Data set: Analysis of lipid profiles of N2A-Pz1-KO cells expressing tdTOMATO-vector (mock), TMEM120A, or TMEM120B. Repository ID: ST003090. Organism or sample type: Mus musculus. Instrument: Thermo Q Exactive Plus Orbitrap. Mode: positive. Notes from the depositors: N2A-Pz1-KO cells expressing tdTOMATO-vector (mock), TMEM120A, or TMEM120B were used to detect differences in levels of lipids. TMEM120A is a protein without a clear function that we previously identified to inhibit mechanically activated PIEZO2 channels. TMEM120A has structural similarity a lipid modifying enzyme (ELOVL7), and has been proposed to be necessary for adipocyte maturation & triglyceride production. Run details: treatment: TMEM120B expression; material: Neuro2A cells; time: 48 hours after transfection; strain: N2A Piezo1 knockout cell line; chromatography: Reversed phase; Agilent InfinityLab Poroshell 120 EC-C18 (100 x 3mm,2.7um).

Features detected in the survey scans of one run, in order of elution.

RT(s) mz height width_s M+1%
717 691.3981 7.2e4 8 -
719 612.5551 6.9e4 11 -
719 854.5374 3.4e5 34 -
719 650.4744 3.1e5 12 41
719 435.3867 1.4e5 11 -
720 862.6235 4.6e5 10 57
720 508.4565 3.1e5 10 28
720 875.4000 3.0e5 24 33
720 599.3449 1.7e5 10 75
720 462.4144 1.1e5 14 -
720 406.3691 9.2e4 9 -
720 365.3396 7.5e4 13 -
720 439.3386 3.8e5 11 26
720 1175.7007 2.0e5 11 85
720 862.3877 1.8e5 24 -
720 376.3202 9.9e4 9 -
720 387.3616 9.0e4 19 -
720 792.5740 8.0e4 20 -
721 711.6461 5.7e5 9 45
721 434.3833 5.3e5 11 -
721 700.5710 1.1e5 10 -
721 389.3617 8.1e4 9 -
721 376.3777 2.0e5 10 24
721 349.3287 1.1e5 10 -
721 405.3676 1.0e5 9 -
721 343.2628 7.2e4 8 -
722 588.3540 5.6e5 11 61
722 383.2914 2.3e5 10 -
722 393.3137 2.1e5 19 30
722 578.8677 9.5e4 10 -
722 353.2806 8.2e4 11 -
722 327.3251 1.6e5 11 -
722 628.4302 1.6e5 15 -
722 579.3481 9.3e4 9 -
722 449.3209 7.5e4 11 -
722 614.4618 6.9e4 11 -
723 348.3253 4.4e5 10 -
723 388.3584 2.6e5 17 -
723 411.3244 1.6e5 11 26
723 538.3861 1.5e5 11 35
723 326.3412 1.3e5 12 -
723 721.5003 1.2e5 15 47
723 381.3355 1.2e5 15 -
723 365.2445 1.1e5 9 32
723 750.5636 1.0e5 10 -
723 713.6529 7.5e4 8 -
723 525.5346 2.1e5 15 36
723 334.3073 1.6e5 16 -
723 384.2948 8.7e4 13 -
723 373.2729 6.9e4 21 -
724 370.3671 9.5e4 18 -
724 357.3834 8.2e4 12 -
724 411.3825 7.4e4 16 -
725 552.1959 9.6e4 12 -
725 576.4171 7.2e4 9 -
725 738.5630 1.5e5 15 50
725 743.4820 9.1e4 14 -
726 776.5786 4.7e5 14 -
726 580.5290 2.5e5 9 39
726 405.2991 1.7e5 21 -
726 692.4122 1.0e5 9 51
726 464.4302 2.5e5 11 -
726 673.5267 1.2e5 13 -
726 594.5446 1.2e5 8 45
726 706.5367 1.0e5 19 58
727 319.2626 3.3e5 10 28
727 341.2443 1.8e5 11 -
727 538.4822 1.1e5 12 37
727 780.5737 7.7e4 19 -
727 636.4588 6.8e4 17 -
728 704.6515 3.4e5 4 43
728 494.5650 2.9e5 15 42
728 461.3980 2.8e5 13 32
728 597.4115 1.6e5 9 -
728 592.4562 2.6e5 11 -
728 395.3511 8.3e4 14 -
728 443.3876 7.7e4 12 -
728 766.5491 7.1e4 16 -
729 312.2890 3.5e5 10 24
729 398.3733 2.5e5 12 24
729 439.4614 1.6e5 7 34
729 691.9106 1.5e5 10 -
729 465.4338 8.2e4 9 -
729 425.4457 6.6e5 9 30
729 564.4015 4.0e5 15 33
729 371.3511 1.5e5 12 -
729 395.3664 1.5e5 10 -
729 814.5412 1.0e5 15 -
729 874.5425 7.3e4 15 -
729 501.4982 7.1e4 6 -
729 396.3699 7.0e4 7 -
730 388.3776 2.5e5 11 26
730 393.3330 2.2e5 11 -
730 411.4301 2.2e5 10 28
730 487.4826 1.7e5 7 30
730 593.4598 1.1e5 8 -
730 724.5378 1.5e5 10 -
730 311.2574 1.5e5 15 -
730 397.4144 1.4e5 13 29
730 586.3834 8.8e4 11 -
